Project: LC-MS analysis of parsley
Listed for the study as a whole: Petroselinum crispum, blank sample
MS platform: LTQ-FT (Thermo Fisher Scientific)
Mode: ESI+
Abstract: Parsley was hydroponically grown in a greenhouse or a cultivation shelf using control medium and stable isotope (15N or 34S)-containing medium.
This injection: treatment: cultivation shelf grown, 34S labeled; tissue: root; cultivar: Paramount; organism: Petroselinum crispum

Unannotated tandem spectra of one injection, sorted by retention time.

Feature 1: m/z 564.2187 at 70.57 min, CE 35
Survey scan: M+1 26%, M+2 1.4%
247.1382 [4%], 266.2420 [4%]
272.1610 [23%], 293.0931 [5%]
356.2874 [3%], 369.0968 [5%]
384.2476 [100%], 385.3294 [3%]
417.3771 [9%], 435.2722 [4%]
443.3674 [4%], 461.1938 [14%]
471.2737 [3%], 488.6929 [12%]
489.3243 [66%], 507.3211 [3%]
520.3923 [3%], 536.3941 [4%]
545.3992 [2%], 546.3114 [22%]

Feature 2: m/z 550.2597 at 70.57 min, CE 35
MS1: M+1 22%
403.2579 [100%], 421.2537 [11%]
475.2215 [9%], 532.3466 [3%]

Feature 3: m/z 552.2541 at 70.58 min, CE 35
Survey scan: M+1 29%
405.3447 [30%], 406.2993 [100%]
407.3532 [16%], 423.2607 [5%]
424.1860 [12%], 425.2205 [2%]
478.2585 [10%], 535.3058 [4%]
536.2613 [2%]

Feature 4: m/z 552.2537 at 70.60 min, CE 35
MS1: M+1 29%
405.2429 [100%], 423.2765 [9%]
477.2409 [10%], 534.2736 [3%]

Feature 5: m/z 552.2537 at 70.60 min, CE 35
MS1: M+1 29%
405.2962 [100%], 406.2338 [3%]
423.0684 [13%], 477.2781 [10%]
534.3409 [4%]

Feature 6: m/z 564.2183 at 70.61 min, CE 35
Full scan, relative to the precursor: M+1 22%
229.1675 [3%], 247.0037 [3%]
266.2225 [6%], 272.2205 [24%]
274.2441 [2%], 291.2447 [2%]
293.0782 [8%], 356.2870 [2%]
369.2124 [5%], 384.2518 [100%]
385.3745 [3%], 417.2728 [12%]
435.2611 [5%], 443.2696 [5%]
461.2964 [13%], 471.2214 [5%]
488.2499 [3%], 489.2315 [79%]
507.3519 [3%], 518.2827 [2%]
520.4083 [3%], 528.3799 [3%]
546.2244 [26%]

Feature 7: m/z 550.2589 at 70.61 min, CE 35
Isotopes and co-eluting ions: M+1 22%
403.2822 [100%], 421.1597 [10%]
475.2823 [10%], 532.3388 [5%]

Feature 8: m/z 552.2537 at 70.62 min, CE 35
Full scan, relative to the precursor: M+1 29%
373.2878 [2%], 405.3007 [30%]
406.2831 [100%], 407.3067 [17%]
423.2590 [4%], 424.1743 [14%]
477.4369 [3%], 478.3193 [11%]
479.2753 [3%], 535.3766 [8%]
536.4084 [2%]

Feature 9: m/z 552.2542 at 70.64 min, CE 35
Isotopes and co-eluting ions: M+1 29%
372.3159 [3%], 405.2462 [100%]
422.7184 [3%], 423.3192 [8%]
477.2482 [14%], 534.2941 [7%]

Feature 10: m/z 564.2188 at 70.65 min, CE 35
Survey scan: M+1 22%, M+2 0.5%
247.0475 [5%], 266.2179 [5%]
272.1942 [21%], 291.1724 [3%]
293.0987 [5%], 369.2008 [5%]
384.3247 [100%], 385.3929 [4%]
417.3654 [15%], 435.1896 [6%]
443.4382 [3%], 461.2379 [14%]
471.3813 [5%], 489.2594 [95%]
520.2962 [3%], 536.3897 [2%]
545.6213 [5%], 546.3642 [26%]

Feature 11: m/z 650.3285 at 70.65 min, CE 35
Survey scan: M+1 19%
191.0023 [8%], 211.0198 [3%]
225.0484 [11%], 251.1105 [2%]
273.8781 [5%], 329.1149 [8%]
341.2906 [12%], 375.2478 [53%]
401.2410 [5%], 418.2336 [13%]
429.2150 [3%], 467.7819 [2%]
503.4386 [6%], 520.3185 [7%]
521.2760 [100%], 575.3641 [4%]
582.5239 [3%], 631.6984 [5%]
632.5230 [5%]

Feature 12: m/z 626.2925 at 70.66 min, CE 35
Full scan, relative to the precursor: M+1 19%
181.0116 [2%], 299.1916 [2%]
300.1387 [3%], 351.1870 [2%]
352.1990 [3%], 405.2325 [100%]
422.9379 [3%], 487.1378 [3%]
488.2569 [8%], 608.2346 [2%]

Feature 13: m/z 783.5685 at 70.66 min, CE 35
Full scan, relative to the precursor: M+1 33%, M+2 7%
219.9193 [36%], 293.3585 [33%]
413.1768 [51%], 474.3044 [24%]
502.4036 [39%], 503.2997 [30%]
558.2526 [25%], 586.1927 [42%]
587.4580 [27%], 599.6182 [30%]
618.3409 [25%], 621.3657 [39%]
631.4714 [24%], 634.9505 [30%]
637.1411 [40%], 651.3364 [80%]
653.0073 [70%], 654.2635 [30%]
663.3118 [31%], 686.0974 [70%]
702.0707 [31%], 707.3630 [84%]
721.3976 [60%], 764.7988 [47%]
765.4568 [100%], 766.2675 [44%]
766.8942 [30%], 769.3563 [44%]

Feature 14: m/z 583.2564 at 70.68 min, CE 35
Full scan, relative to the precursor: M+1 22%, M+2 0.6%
280.2350 [9%], 304.1219 [12%]
342.2696 [6%], 343.2662 [3%]
358.3730 [4%], 366.2711 [4%]
374.3416 [5%], 384.2199 [6%]
387.2070 [3%], 402.2659 [100%]
403.2602 [17%], 404.3485 [6%]
421.1086 [3%], 435.1722 [4%]
507.3083 [3%], 509.1268 [13%]
510.3081 [10%], 511.3163 [8%]
521.4446 [6%], 523.3619 [5%]
539.4576 [13%], 547.3371 [5%]
555.3495 [19%], 564.3716 [3%]
565.3843 [28%], 566.3492 [10%]
567.3929 [12%], 568.3488 [13%]

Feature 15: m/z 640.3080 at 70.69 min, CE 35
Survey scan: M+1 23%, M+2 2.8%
218.1520 [2%], 405.3149 [100%]
423.1129 [3%], 565.4138 [3%]
622.3980 [2%]

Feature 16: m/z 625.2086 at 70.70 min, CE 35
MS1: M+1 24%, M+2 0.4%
214.9688 [3%], 243.2132 [2%]
267.0941 [2%], 291.1788 [6%]
299.1781 [48%], 309.1224 [9%]
311.1298 [5%], 325.0119 [3%]
327.1892 [8%], 351.2498 [53%]
363.2421 [2%], 403.3887 [17%]
404.3294 [4%], 433.2056 [3%]
443.1469 [4%], 457.3317 [4%]
459.1746 [3%], 469.2929 [13%]
477.2820 [17%], 478.4128 [6%]
483.3763 [3%], 487.1294 [100%]
489.3105 [12%], 505.0731 [5%]
550.3367 [3%], 589.2372 [5%]
606.3707 [7%], 607.3668 [31%]

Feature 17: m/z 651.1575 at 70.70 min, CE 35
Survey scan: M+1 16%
225.1697 [2%], 271.1293 [100%]
329.1865 [3%], 341.2892 [5%]
375.2853 [28%], 376.3110 [2%]
418.1102 [7%], 419.2214 [2%]
433.2558 [5%], 503.3548 [3%]
519.2341 [64%], 521.2744 [48%]
522.3950 [7%], 565.0211 [7%]
575.3818 [4%], 632.4125 [3%]

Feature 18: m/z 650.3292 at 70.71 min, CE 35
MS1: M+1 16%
191.1699 [3%], 225.1166 [10%]
251.2160 [3%], 272.0085 [2%]
274.2565 [2%], 311.1196 [3%]
317.1174 [4%], 329.2463 [10%]
375.3079 [65%], 399.2906 [4%]
401.3604 [3%], 418.2639 [24%]
445.6977 [3%], 453.5490 [3%]
458.1981 [2%], 502.6904 [3%]
503.4576 [4%], 521.2637 [100%]
547.0975 [3%], 575.4191 [6%]
577.3436 [2%], 585.4325 [2%]
590.5088 [2%], 599.3515 [4%]
625.8919 [3%], 632.1736 [21%]
638.7313 [5%]

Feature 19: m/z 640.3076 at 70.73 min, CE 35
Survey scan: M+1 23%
200.0922 [2%], 218.0869 [3%]
405.2156 [100%], 423.1697 [3%]
622.2849 [2%]

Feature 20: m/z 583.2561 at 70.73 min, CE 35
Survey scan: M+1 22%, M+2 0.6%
280.1864 [9%], 304.1733 [18%]
342.2397 [5%], 343.2595 [3%]
356.2325 [5%], 358.2118 [6%]
366.3132 [7%], 374.3466 [5%]
384.1982 [4%], 387.3643 [3%]
402.2903 [100%], 403.3425 [14%]
404.2891 [6%], 416.2706 [3%]
509.0925 [10%], 510.2838 [10%]
511.4351 [10%], 521.3990 [5%]
523.3890 [2%], 524.4345 [3%]
537.3575 [3%], 539.3748 [11%]
547.3599 [5%], 555.5280 [13%]
565.2681 [31%], 566.4048 [8%]
567.3598 [12%], 568.3431 [13%]

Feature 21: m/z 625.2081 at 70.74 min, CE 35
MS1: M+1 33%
263.2472 [3%], 299.1700 [29%]
309.1548 [7%], 311.1244 [6%]
327.1454 [4%], 351.2092 [50%]
403.3477 [15%], 404.2637 [3%]
439.2659 [2%], 443.2029 [5%]
457.3218 [5%], 459.2962 [3%]
469.1850 [10%], 477.3373 [13%]
478.3273 [7%], 483.3318 [4%]
485.3177 [2%], 487.1725 [100%]
489.3190 [6%], 505.1956 [2%]
587.7311 [3%], 589.3626 [4%]
606.6609 [8%], 607.3098 [18%]

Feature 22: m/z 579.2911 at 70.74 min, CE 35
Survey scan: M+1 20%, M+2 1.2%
170.9312 [9%], 177.1669 [4%]
191.1703 [4%], 195.0899 [6%]
209.0756 [6%], 211.0800 [19%]
223.0532 [5%], 225.0281 [4%]
237.1179 [11%], 240.0685 [11%]
251.0013 [11%], 258.1776 [26%]
265.1273 [9%], 279.1353 [6%]
298.1298 [9%], 305.1971 [4%]
312.2664 [3%], 325.3260 [4%]
326.2397 [12%], 327.3238 [5%]
361.1425 [100%], 387.1375 [7%]
449.4953 [12%], 450.3748 [66%]
560.7075 [4%], 561.3720 [10%]
562.3923 [13%], 569.4274 [6%]

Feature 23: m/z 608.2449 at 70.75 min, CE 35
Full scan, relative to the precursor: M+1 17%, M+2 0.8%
271.1298 [3%], 272.0824 [2%]
476.1697 [4%], 505.1490 [9%]
533.1590 [100%], 589.7825 [4%]
590.4244 [6%]

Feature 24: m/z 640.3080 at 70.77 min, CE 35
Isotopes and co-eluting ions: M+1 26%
405.2166 [100%], 423.1521 [4%]
511.2586 [2%], 622.2852 [2%]

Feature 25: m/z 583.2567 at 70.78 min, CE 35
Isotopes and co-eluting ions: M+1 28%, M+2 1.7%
280.1984 [7%], 304.2304 [17%]
319.0484 [3%], 342.2458 [6%]
343.3164 [4%], 356.3299 [3%]
358.3353 [4%], 366.2689 [8%]
374.3625 [5%], 384.2542 [5%]
387.3711 [3%], 402.2760 [100%]
403.3524 [15%], 404.3433 [5%]
508.6523 [7%], 509.3837 [12%]
510.3364 [9%], 511.4291 [7%]
521.4304 [8%], 523.4518 [3%]
539.4767 [12%], 547.4614 [4%]
555.3996 [17%], 564.8618 [9%]
565.4631 [20%], 566.5328 [14%]
567.4550 [12%], 568.3611 [12%]

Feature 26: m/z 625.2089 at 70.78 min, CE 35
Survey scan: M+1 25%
215.0434 [4%], 245.1965 [2%]
267.1644 [2%], 291.2078 [2%]
299.1511 [50%], 309.2267 [9%]
311.2480 [8%], 327.2168 [4%]
351.1915 [49%], 403.4100 [4%]
441.2775 [3%], 443.3110 [6%]
457.2875 [3%], 459.2693 [3%]
460.1948 [3%], 469.2903 [6%]
477.4506 [13%], 478.2319 [6%]
483.1437 [3%], 487.2319 [100%]
489.1709 [8%], 495.2419 [5%]
505.2133 [3%], 560.9470 [3%]
563.3497 [3%], 589.2312 [9%]
606.5534 [6%], 607.2783 [29%]

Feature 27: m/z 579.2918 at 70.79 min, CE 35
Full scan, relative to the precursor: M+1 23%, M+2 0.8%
171.0125 [10%], 177.1467 [6%]
194.9655 [5%], 209.0494 [8%]
211.0753 [21%], 223.1056 [6%]
225.0916 [5%], 237.0464 [10%]
240.1239 [12%], 241.1250 [5%]
251.1400 [10%], 258.1192 [39%]
265.1431 [5%], 298.1301 [8%]
305.2549 [6%], 312.1754 [8%]
325.3617 [7%], 326.3453 [9%]
327.1870 [5%], 361.2241 [100%]
382.3137 [4%], 387.3017 [11%]
433.2285 [4%], 449.2220 [8%]
450.3263 [72%], 561.5925 [10%]
562.4131 [9%], 569.6691 [8%]

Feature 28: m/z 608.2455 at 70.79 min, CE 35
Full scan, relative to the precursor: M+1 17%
271.1220 [4%], 272.1821 [3%]
476.1588 [3%], 505.1882 [8%]
533.2183 [100%], 590.2845 [11%]

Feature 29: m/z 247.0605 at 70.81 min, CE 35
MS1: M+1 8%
217.1009 [3%], 232.0090 [100%]

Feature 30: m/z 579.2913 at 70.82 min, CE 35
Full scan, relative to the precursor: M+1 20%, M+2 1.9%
170.9816 [9%], 177.0293 [6%]
209.1499 [5%], 211.0385 [20%]
223.0967 [8%], 225.1092 [4%]
237.0685 [13%], 240.0814 [10%]
251.1029 [12%], 258.0434 [35%]
265.0859 [8%], 279.1298 [4%]
298.0710 [10%], 305.1016 [4%]
312.1017 [4%], 326.2684 [9%]
361.2733 [100%], 387.3075 [7%]
404.3120 [5%], 433.2274 [6%]
449.4151 [15%], 450.3278 [60%]
503.3931 [5%], 560.5585 [6%]
561.3419 [10%], 562.4318 [10%]
569.1356 [5%], 569.8450 [5%]
